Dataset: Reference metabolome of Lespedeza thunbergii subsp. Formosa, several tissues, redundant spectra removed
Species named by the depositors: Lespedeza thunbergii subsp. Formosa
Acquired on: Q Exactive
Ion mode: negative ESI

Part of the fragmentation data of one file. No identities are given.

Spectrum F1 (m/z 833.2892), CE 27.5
59.013 Th / 165
71.013 Th / 80
73.028 Th / 45
83.013 Th / 20
85.028 Th / 37
93.034 Th / 40
101.023 Th / 55
113.024 Th / 31
121.029 Th / 59
122.037 Th / 152
136.016 Th / 19
149.024 Th / 216
150.032 Th / 999
151.035 Th / 37
164.048 Th / 33
165.055 Th / 854
166.059 Th / 29
180.043 Th / 63
195.066 Th / 400
359.151 Th / 24
503.200 Th / 51
515.194 Th / 67
521.203 Th / 47
533.205 Th / 80
563.215 Th / 214
564.219 Th / 32
575.214 Th / 204
576.220 Th / 29
663.246 Th / 43
681.256 Th / 84
699.267 Th / 21
729.278 Th / 33
741.276 Th / 39
747.289 Th / 24
789.299 Th / 108
790.303 Th / 22

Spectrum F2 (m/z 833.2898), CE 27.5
59.013 Th / 345
71.013 Th / 152
73.028 Th / 54
85.028 Th / 69
93.034 Th / 33
101.023 Th / 90
113.024 Th / 62
121.029 Th / 62
122.037 Th / 156
149.024 Th / 292
149.060 Th / 44
150.032 Th / 999
151.038 Th / 57
164.047 Th / 59
165.055 Th / 950
180.043 Th / 77
195.066 Th / 380
359.151 Th / 52
371.151 Th / 38
503.201 Th / 57
506.181 Th / 37
515.194 Th / 58
521.205 Th / 67
533.205 Th / 97
563.215 Th / 176
575.215 Th / 196
663.246 Th / 142
681.256 Th / 316
682.259 Th / 61
699.268 Th / 66
729.278 Th / 62
741.279 Th / 178
742.282 Th / 43
747.284 Th / 33
789.300 Th / 251
790.304 Th / 62

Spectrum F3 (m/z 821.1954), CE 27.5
65.002 Th / 13
93.034 Th / 20
96.992 Th / 17
107.013 Th / 21
119.049 Th / 35
121.029 Th / 17
123.044 Th / 36
134.037 Th / 38
143.050 Th / 35
146.037 Th / 16
151.003 Th / 95
159.045 Th / 28
163.003 Th / 22
163.039 Th / 29
178.998 Th / 46
193.050 Th / 16
227.035 Th / 20
243.030 Th / 68
251.072 Th / 51
252.079 Th / 20
254.023 Th / 18
255.030 Th / 182
256.034 Th / 14
271.025 Th / 400
272.030 Th / 39
279.067 Th / 20
280.075 Th / 49
295.098 Th / 44
300.028 Th / 860
301.035 Th / 400
302.039 Th / 24
339.088 Th / 16
357.099 Th / 428
358.102 Th / 37
463.089 Th / 999
464.092 Th / 90

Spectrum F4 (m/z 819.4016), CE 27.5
59.013 Th / 999
71.013 Th / 22
89.023 Th / 19
101.024 Th / 21
113.024 Th / 10
141.016 Th / 573
279.234 Th / 66
361.237 Th / 50
397.136 Th / 109
415.146 Th / 21
419.119 Th / 22
437.129 Th / 45
677.375 Th / 11
699.357 Th / 30

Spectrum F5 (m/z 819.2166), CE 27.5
89.039 Th / 17
93.034 Th / 11
109.029 Th / 18
117.034 Th / 87
121.029 Th / 28
134.037 Th / 659
135.040 Th / 19
137.024 Th / 19
146.037 Th / 18
147.045 Th / 54
148.053 Th / 21
149.060 Th / 78
159.044 Th / 28
161.024 Th / 14
161.060 Th / 13
163.039 Th / 19
178.027 Th / 52
193.050 Th / 407
194.054 Th / 19
268.038 Th / 10
269.046 Th / 11
281.045 Th / 10
283.062 Th / 183
283.097 Th / 22
284.065 Th / 14
284.106 Th / 24
295.063 Th / 12
311.057 Th / 313
312.060 Th / 23
323.057 Th / 11
341.067 Th / 28
343.119 Th / 69
387.109 Th / 999
388.113 Th / 90
431.099 Th / 465
432.103 Th / 46

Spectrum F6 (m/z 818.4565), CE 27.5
61.987 Th / 999

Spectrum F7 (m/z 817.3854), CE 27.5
59.013 Th / 999
61.987 Th / 62
71.013 Th / 24
89.023 Th / 22
97.029 Th / 10
101.024 Th / 20
113.024 Th / 11
125.024 Th / 13
141.016 Th / 605
142.020 Th / 12
277.218 Th / 60
359.221 Th / 48
397.136 Th / 109
415.147 Th / 24
419.118 Th / 29
437.129 Th / 38
675.361 Th / 11
697.343 Th / 31

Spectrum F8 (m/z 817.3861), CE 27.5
59.013 Th / 999
60.016 Th / 13
61.987 Th / 74
71.013 Th / 25
89.023 Th / 24
96.992 Th / 12
97.029 Th / 15
101.023 Th / 18
113.024 Th / 11
141.016 Th / 599
142.020 Th / 14
277.218 Th / 57
359.220 Th / 49
397.136 Th / 109
415.146 Th / 30
419.118 Th / 30
437.128 Th / 41
675.363 Th / 13
697.341 Th / 32

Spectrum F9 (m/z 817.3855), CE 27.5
59.013 Th / 999
61.987 Th / 18
71.013 Th / 19
89.023 Th / 21
101.023 Th / 19
113.024 Th / 14
125.024 Th / 13
141.016 Th / 619
142.020 Th / 10
277.218 Th / 52
359.222 Th / 53
397.136 Th / 116
415.147 Th / 26
419.119 Th / 30
437.129 Th / 39
675.363 Th / 10
697.339 Th / 28

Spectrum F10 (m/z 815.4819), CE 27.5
59.013 Th / 41
69.960 Th / 11
71.013 Th / 29
80.025 Th / 10
83.049 Th / 42
89.023 Th / 17
101.023 Th / 28
113.024 Th / 16
161.045 Th / 14
163.112 Th / 28
165.128 Th / 24
209.118 Th / 999
210.121 Th / 59
227.129 Th / 118
235.082 Th / 45
253.093 Th / 79
277.218 Th / 864
278.221 Th / 78
445.208 Th / 34
513.309 Th / 17

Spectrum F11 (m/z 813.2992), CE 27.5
59.013 Th / 11
91.018 Th / 29
96.992 Th / 38
108.021 Th / 11
109.028 Th / 26
117.034 Th / 14
123.044 Th / 59
134.037 Th / 164
145.029 Th / 23
146.037 Th / 63
147.045 Th / 27
149.060 Th / 19
158.037 Th / 54
159.045 Th / 105
161.060 Th / 28
163.039 Th / 17
173.060 Th / 46
175.040 Th / 13
178.026 Th / 18
193.050 Th / 76
266.059 Th / 25
267.067 Th / 31
268.074 Th / 12
271.098 Th / 15
281.082 Th / 74
282.090 Th / 33
283.098 Th / 21
284.106 Th / 17
295.062 Th / 70
309.078 Th / 10
310.085 Th / 87
325.109 Th / 64
354.077 Th / 17
369.099 Th / 24
387.109 Th / 999
388.113 Th / 96

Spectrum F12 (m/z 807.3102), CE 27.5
57.033 Th / 13
58.005 Th / 41
59.013 Th / 999
60.016 Th / 11
71.013 Th / 592
72.992 Th / 46
73.028 Th / 18
83.013 Th / 18
85.028 Th / 117
87.008 Th / 48
89.023 Th / 708
95.013 Th / 42
96.959 Th / 15
101.023 Th / 258
113.024 Th / 238
119.034 Th / 259
125.023 Th / 11
131.034 Th / 32
143.034 Th / 74
149.024 Th / 28
149.045 Th / 26
150.032 Th / 29
161.045 Th / 92
164.047 Th / 12
165.055 Th / 23
179.056 Th / 302
189.054 Th / 12
331.174 Th / 17
344.124 Th / 13
359.151 Th / 30
371.151 Th / 20
373.186 Th / 26
537.214 Th / 144
538.214 Th / 22
567.219 Th / 17
807.303 Th / 14

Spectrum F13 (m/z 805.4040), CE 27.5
59.013 Th / 29
71.013 Th / 25
83.049 Th / 27
146.037 Th / 23
147.045 Th / 183
148.053 Th / 30
159.045 Th / 220
161.060 Th / 58
172.053 Th / 52
173.060 Th / 376
174.032 Th / 34
174.066 Th / 30
175.040 Th / 70
187.040 Th / 39
187.076 Th / 90
189.055 Th / 148
201.056 Th / 100
209.118 Th / 259
211.134 Th / 77
215.071 Th / 33
216.079 Th / 524
217.082 Th / 36
285.150 Th / 51
297.150 Th / 108
300.137 Th / 123
315.161 Th / 26
318.149 Th / 22
323.165 Th / 26
341.176 Th / 999
342.180 Th / 109
359.187 Th / 128
577.267 Th / 35
595.277 Th / 264
596.282 Th / 38
787.392 Th / 68
805.404 Th / 583

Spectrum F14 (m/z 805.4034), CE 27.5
59.013 Th / 45
71.013 Th / 38
101.023 Th / 32
147.044 Th / 118
148.052 Th / 50
159.045 Th / 166
161.060 Th / 77
165.128 Th / 39
172.053 Th / 45
173.060 Th / 248
174.066 Th / 30
175.039 Th / 47
183.139 Th / 293
185.060 Th / 27
187.040 Th / 39
187.076 Th / 67
189.055 Th / 186
201.055 Th / 65
209.119 Th / 33
211.134 Th / 113
215.071 Th / 29
216.079 Th / 318
227.128 Th / 34
285.151 Th / 35
297.151 Th / 112
300.137 Th / 144
313.181 Th / 48
315.162 Th / 41
318.148 Th / 37
323.166 Th / 50
341.176 Th / 571
342.180 Th / 65
359.187 Th / 173
463.219 Th / 45
595.276 Th / 93
805.403 Th / 999

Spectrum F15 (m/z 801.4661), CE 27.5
59.013 Th / 52
61.987 Th / 122
71.013 Th / 49
72.992 Th / 11
83.049 Th / 27
87.007 Th / 14
89.023 Th / 37
96.069 Th / 10
101.023 Th / 46
113.023 Th / 25
127.112 Th / 18
145.051 Th / 15
163.113 Th / 19
165.091 Th / 13
165.128 Th / 17
201.113 Th / 420
202.116 Th / 18
209.118 Th / 986
210.121 Th / 55
227.129 Th / 122
235.082 Th / 70
253.093 Th / 117
256.819 Th / 12
277.218 Th / 999
278.221 Th / 94
419.194 Th / 21
437.204 Th / 28
445.207 Th / 34
513.310 Th / 21
697.422 Th / 17

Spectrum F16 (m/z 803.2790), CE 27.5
59.013 Th / 364
71.013 Th / 155
73.028 Th / 96
83.013 Th / 40
85.028 Th / 81
89.023 Th / 55
93.034 Th / 39
101.024 Th / 113
113.024 Th / 61
121.029 Th / 98
122.037 Th / 195
149.024 Th / 280
150.032 Th / 999
151.036 Th / 43
161.045 Th / 45
164.047 Th / 38
165.055 Th / 799
166.059 Th / 33
180.043 Th / 60
195.066 Th / 389
326.115 Th / 55
341.139 Th / 52
473.184 Th / 68
485.185 Th / 61
489.191 Th / 36
491.192 Th / 69
503.194 Th / 94
533.204 Th / 197
545.204 Th / 154
633.235 Th / 70
651.247 Th / 196
669.257 Th / 81
699.267 Th / 35
711.267 Th / 169
712.268 Th / 36
759.288 Th / 143

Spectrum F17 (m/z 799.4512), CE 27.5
59.013 Th / 71
61.987 Th / 35
71.013 Th / 49
71.049 Th / 19
73.029 Th / 13
80.026 Th / 18
81.934 Th / 13
83.049 Th / 33
87.008 Th / 19
89.024 Th / 17
101.023 Th / 35
113.024 Th / 25
161.044 Th / 23
163.111 Th / 20
165.127 Th / 16
175.097 Th / 12
191.108 Th / 17
199.133 Th / 12
209.118 Th / 999
210.121 Th / 31
211.134 Th / 44
223.169 Th / 26
227.129 Th / 148
235.082 Th / 37
235.170 Th / 179
253.093 Th / 132
275.202 Th / 214
276.205 Th / 20
290.833 Th / 14
293.213 Th / 901
294.216 Th / 65
452.779 Th / 13
529.306 Th / 17
553.076 Th / 14

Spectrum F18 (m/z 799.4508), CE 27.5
59.013 Th / 40
61.987 Th / 72
71.013 Th / 26
71.049 Th / 15
80.026 Th / 17
83.049 Th / 42
89.023 Th / 16
96.959 Th / 17
101.023 Th / 21
113.023 Th / 11
119.946 Th / 25
121.029 Th / 13
121.943 Th / 14
163.113 Th / 27
165.128 Th / 20
191.107 Th / 10
209.118 Th / 999
210.121 Th / 58
227.128 Th / 113
235.082 Th / 12
235.170 Th / 58
253.093 Th / 79
275.202 Th / 80
293.213 Th / 305
294.216 Th / 35
445.208 Th / 17

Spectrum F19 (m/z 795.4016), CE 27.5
59.013 Th / 999
71.013 Th / 30
89.023 Th / 19
101.023 Th / 19
141.016 Th / 582
255.233 Th / 67
256.236 Th / 10
337.237 Th / 50
397.135 Th / 99
415.146 Th / 17
419.118 Th / 24
437.129 Th / 32
653.374 Th / 22
675.357 Th / 44

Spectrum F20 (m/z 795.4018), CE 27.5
59.013 Th / 999
71.013 Th / 21
89.023 Th / 16
97.029 Th / 10
101.024 Th / 17
141.016 Th / 594
142.020 Th / 10
255.233 Th / 62
337.237 Th / 41
397.136 Th / 97
415.146 Th / 19
419.117 Th / 18
437.128 Th / 28
653.375 Th / 15
675.357 Th / 36

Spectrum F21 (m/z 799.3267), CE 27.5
57.033 Th / 30
58.005 Th / 18
59.013 Th / 808
71.013 Th / 254
72.992 Th / 49
73.028 Th / 31
75.008 Th / 130
83.013 Th / 22
85.028 Th / 210
87.008 Th / 60
89.023 Th / 114
95.013 Th / 51
99.008 Th / 94
99.044 Th / 73
101.023 Th / 77
103.003 Th / 25
113.024 Th / 239
115.003 Th / 23
117.019 Th / 22
117.055 Th / 95
119.034 Th / 23
129.019 Th / 22
175.025 Th / 29
189.129 Th / 41
193.035 Th / 18
207.139 Th / 42
209.118 Th / 96
249.062 Th / 140
267.073 Th / 46
309.084 Th / 59
367.126 Th / 57
409.137 Th / 30
593.318 Th / 93
619.262 Th / 163
781.307 Th / 28
799.326 Th / 999

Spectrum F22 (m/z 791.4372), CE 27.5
59.013 Th / 181
61.987 Th / 104
96.959 Th / 913
116.856 Th / 83
120.906 Th / 96
203.861 Th / 84
209.118 Th / 999
227.130 Th / 137
253.094 Th / 96
271.061 Th / 88
277.218 Th / 765
510.113 Th / 89
791.436 Th / 284

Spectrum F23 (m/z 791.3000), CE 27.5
59.013 Th / 999
71.013 Th / 229
73.028 Th / 243
83.013 Th / 77
85.028 Th / 32
87.008 Th / 10
89.023 Th / 119
101.023 Th / 272
113.024 Th / 107
119.034 Th / 48
125.024 Th / 18
131.035 Th / 36
143.034 Th / 34
148.052 Th / 11
149.060 Th / 678
150.064 Th / 25
155.034 Th / 10
161.045 Th / 107
201.113 Th / 10
203.056 Th / 16
221.067 Th / 37
293.088 Th / 33
303.146 Th / 19
443.157 Th / 99

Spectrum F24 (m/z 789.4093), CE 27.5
59.012 Th / 51
61.987 Th / 33
71.013 Th / 40
147.045 Th / 187
148.052 Th / 57
159.045 Th / 219
161.060 Th / 71
172.052 Th / 44
173.060 Th / 391
174.068 Th / 32
175.041 Th / 60
183.138 Th / 30
185.061 Th / 26
186.068 Th / 23
187.040 Th / 54
187.076 Th / 103
189.056 Th / 172
201.056 Th / 98
211.134 Th / 350
215.072 Th / 40
216.079 Th / 519
217.083 Th / 46
285.150 Th / 49
297.151 Th / 151
300.138 Th / 151
315.160 Th / 42
318.148 Th / 43
323.166 Th / 42
341.176 Th / 999
342.179 Th / 92
359.187 Th / 223
360.189 Th / 22
577.270 Th / 32
595.278 Th / 400
596.281 Th / 64
789.409 Th / 915

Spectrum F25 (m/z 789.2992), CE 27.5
59.013 Th / 291
71.013 Th / 125
73.028 Th / 47
83.013 Th / 30
85.028 Th / 64
89.023 Th / 32
93.034 Th / 40
101.023 Th / 76
113.024 Th / 61
121.029 Th / 83
122.037 Th / 151
149.024 Th / 295
150.032 Th / 999
151.035 Th / 41
164.047 Th / 54
165.055 Th / 752
166.059 Th / 36
180.042 Th / 61
195.066 Th / 291
359.151 Th / 28
371.151 Th / 36
503.201 Th / 41
506.180 Th / 24
515.193 Th / 51
521.204 Th / 55
533.205 Th / 64
563.215 Th / 113
575.214 Th / 115
663.246 Th / 113
681.256 Th / 219
682.260 Th / 48
699.267 Th / 52
729.278 Th / 41
741.278 Th / 108
747.286 Th / 29
789.298 Th / 145

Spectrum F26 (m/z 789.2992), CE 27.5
59.013 Th / 168
71.013 Th / 77
73.028 Th / 41
85.028 Th / 27
93.034 Th / 40
101.024 Th / 49
113.024 Th / 33
121.029 Th / 58
122.037 Th / 148
149.024 Th / 201
150.032 Th / 999
151.035 Th / 39
164.048 Th / 37
165.055 Th / 915
166.059 Th / 38
180.042 Th / 61
195.066 Th / 466
196.069 Th / 22
371.151 Th / 32
488.171 Th / 22
503.199 Th / 59
506.180 Th / 25
515.194 Th / 74
521.204 Th / 53
533.205 Th / 84
563.214 Th / 194
564.218 Th / 26
575.214 Th / 194
576.219 Th / 28
593.223 Th / 25
663.245 Th / 34
681.257 Th / 86
699.267 Th / 24
729.277 Th / 26
741.278 Th / 46
789.302 Th / 74

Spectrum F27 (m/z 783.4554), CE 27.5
59.013 Th / 87
61.987 Th / 49
71.013 Th / 24
80.026 Th / 10
80.964 Th / 47
83.049 Th / 38
89.023 Th / 15
101.023 Th / 21
113.023 Th / 14
161.046 Th / 13
163.113 Th / 29
165.127 Th / 16
209.118 Th / 999
210.122 Th / 54
225.008 Th / 15
227.129 Th / 99
235.083 Th / 15
253.093 Th / 69
277.218 Th / 534
278.221 Th / 50
445.209 Th / 27

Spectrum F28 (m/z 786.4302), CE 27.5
59.013 Th / 12
61.987 Th / 999
71.013 Th / 22
78.985 Th / 10
79.956 Th / 14
80.964 Th / 101
94.980 Th / 16
152.986 Th / 11
164.987 Th / 18
165.128 Th / 24
183.139 Th / 127
225.008 Th / 20
253.093 Th / 13
277.218 Th / 144
278.222 Th / 20
723.434 Th / 266
723.559 Th / 13
724.438 Th / 61

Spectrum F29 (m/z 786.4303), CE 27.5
61.987 Th / 999

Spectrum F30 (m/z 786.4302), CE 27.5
61.987 Th / 999

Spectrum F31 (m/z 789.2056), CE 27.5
93.034 Th / 47
96.992 Th / 38
117.034 Th / 49
119.049 Th / 59
123.044 Th / 58
134.037 Th / 71
143.050 Th / 58
145.029 Th / 25
146.037 Th / 26
158.037 Th / 24
159.045 Th / 42
161.024 Th / 26
163.040 Th / 75
173.060 Th / 23
193.051 Th / 27
226.063 Th / 19
241.088 Th / 23
251.072 Th / 97
252.079 Th / 44
253.086 Th / 21
268.038 Th / 17
279.067 Th / 26
280.075 Th / 100
283.062 Th / 311
284.064 Th / 20
295.097 Th / 83
311.057 Th / 499
312.060 Th / 48
323.057 Th / 25
324.064 Th / 17
339.088 Th / 32
341.068 Th / 42
357.099 Th / 999
358.102 Th / 97
431.099 Th / 668
432.103 Th / 76

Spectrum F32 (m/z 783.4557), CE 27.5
59.013 Th / 30
71.013 Th / 21
80.026 Th / 10
81.034 Th / 10
83.049 Th / 41
89.023 Th / 17
101.023 Th / 21
163.112 Th / 27
165.128 Th / 18
209.118 Th / 999
210.122 Th / 56
227.129 Th / 101
235.083 Th / 12
253.093 Th / 67
277.218 Th / 461
278.221 Th / 47
445.209 Th / 23

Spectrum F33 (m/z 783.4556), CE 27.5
59.013 Th / 39
71.013 Th / 28
83.049 Th / 27
89.023 Th / 22
101.023 Th / 29
113.024 Th / 12
161.045 Th / 15
163.113 Th / 21
165.128 Th / 12
209.118 Th / 760
210.122 Th / 47
227.129 Th / 105
235.082 Th / 63
253.093 Th / 83
277.218 Th / 999
278.222 Th / 90
513.308 Th / 12

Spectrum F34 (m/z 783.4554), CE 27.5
59.013 Th / 110
71.013 Th / 29
80.964 Th / 16
83.049 Th / 27
87.008 Th / 10
89.024 Th / 19
101.023 Th / 28
113.024 Th / 13
161.045 Th / 15
163.112 Th / 17
165.128 Th / 12
209.118 Th / 719
210.122 Th / 46
227.129 Th / 107
235.082 Th / 58
253.093 Th / 90
277.218 Th / 999
278.221 Th / 96
445.210 Th / 14
513.307 Th / 12

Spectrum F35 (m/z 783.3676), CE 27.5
57.033 Th / 22
59.013 Th / 976
71.013 Th / 186
72.992 Th / 19
73.028 Th / 55
75.008 Th / 21
83.013 Th / 28
85.028 Th / 90
87.008 Th / 17
89.023 Th / 90
95.013 Th / 27
96.959 Th / 22
99.008 Th / 19
101.023 Th / 120
113.024 Th / 101
119.034 Th / 36
137.024 Th / 16
149.024 Th / 22
150.032 Th / 54
161.045 Th / 34
165.019 Th / 63
165.055 Th / 54
180.043 Th / 28
195.066 Th / 57
225.077 Th / 21
295.228 Th / 22
361.164 Th / 24
457.282 Th / 28
459.168 Th / 25
477.178 Th / 37
517.303 Th / 38
535.314 Th / 87
559.316 Th / 22
577.324 Th / 999
578.327 Th / 144
739.372 Th / 18

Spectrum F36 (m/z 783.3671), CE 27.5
57.033 Th / 28
59.013 Th / 999
71.013 Th / 239
72.992 Th / 26
73.028 Th / 59
83.013 Th / 58
85.028 Th / 112
87.008 Th / 22
89.023 Th / 95
95.013 Th / 32
96.959 Th / 32
99.008 Th / 33
101.023 Th / 170
113.024 Th / 107
119.034 Th / 24
149.024 Th / 31
150.032 Th / 67
161.045 Th / 31
165.019 Th / 31
165.055 Th / 90
180.043 Th / 31
195.066 Th / 79
277.218 Th / 30
283.062 Th / 22
295.228 Th / 37
361.167 Th / 78
373.131 Th / 37
439.271 Th / 51
457.282 Th / 82
475.292 Th / 23
499.295 Th / 25
517.304 Th / 34
577.324 Th / 830
578.327 Th / 157
739.377 Th / 416
740.380 Th / 89

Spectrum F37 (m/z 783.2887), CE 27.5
59.013 Th / 144
71.013 Th / 136
85.029 Th / 40
89.023 Th / 74
113.023 Th / 38
121.029 Th / 146
123.045 Th / 35
125.024 Th / 64
133.065 Th / 101
251.071 Th / 37
255.067 Th / 54
267.066 Th / 96
268.075 Th / 70
269.082 Th / 283
281.083 Th / 69
283.098 Th / 242
284.104 Th / 79
293.088 Th / 50
295.098 Th / 71
299.129 Th / 44
311.093 Th / 162
323.093 Th / 48
325.108 Th / 108
328.096 Th / 75
337.109 Th / 55
340.096 Th / 162
341.102 Th / 68
343.119 Th / 999
344.123 Th / 88
355.119 Th / 853
356.123 Th / 80
397.132 Th / 45
619.203 Th / 88
753.277 Th / 266
754.286 Th / 65
765.278 Th / 37

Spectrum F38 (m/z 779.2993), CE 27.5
57.033 Th / 31
59.013 Th / 554
71.013 Th / 277
72.992 Th / 76
73.028 Th / 24
75.008 Th / 137
83.013 Th / 21
85.028 Th / 242
87.008 Th / 62
89.023 Th / 107
95.013 Th / 49
99.008 Th / 110
99.044 Th / 25
101.023 Th / 59
103.003 Th / 25
113.024 Th / 280
117.018 Th / 24
117.055 Th / 90
119.034 Th / 26
161.133 Th / 50
165.018 Th / 34
165.055 Th / 23
175.024 Th / 28
187.112 Th / 40
195.065 Th / 27
205.070 Th / 26
205.124 Th / 58
249.062 Th / 144
267.073 Th / 124
309.083 Th / 72
349.115 Th / 25
367.125 Th / 137
555.246 Th / 45
599.236 Th / 163
600.242 Th / 28
779.300 Th / 999

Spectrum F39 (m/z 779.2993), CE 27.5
57.033 Th / 31
59.013 Th / 554
71.013 Th / 277
72.992 Th / 76
73.028 Th / 24
75.008 Th / 137
83.013 Th / 21
85.028 Th / 242
87.008 Th / 62
89.023 Th / 107
95.013 Th / 49
99.008 Th / 110
99.044 Th / 25
101.023 Th / 59
103.003 Th / 25
113.024 Th / 280
117.018 Th / 24
117.055 Th / 90
119.034 Th / 26
161.133 Th / 50
165.018 Th / 34
165.055 Th / 23
175.024 Th / 28
187.112 Th / 40
195.065 Th / 27
205.070 Th / 26
205.124 Th / 58
249.062 Th / 144
267.073 Th / 124
309.083 Th / 72
349.115 Th / 25
367.125 Th / 137
555.246 Th / 45
599.236 Th / 163
600.242 Th / 28
779.300 Th / 999

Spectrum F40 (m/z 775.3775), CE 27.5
59.013 Th / 231
71.013 Th / 64
73.028 Th / 13
85.028 Th / 26
89.023 Th / 34
101.023 Th / 51
113.024 Th / 28
119.034 Th / 19
209.118 Th / 25
389.183 Th / 999
390.186 Th / 96
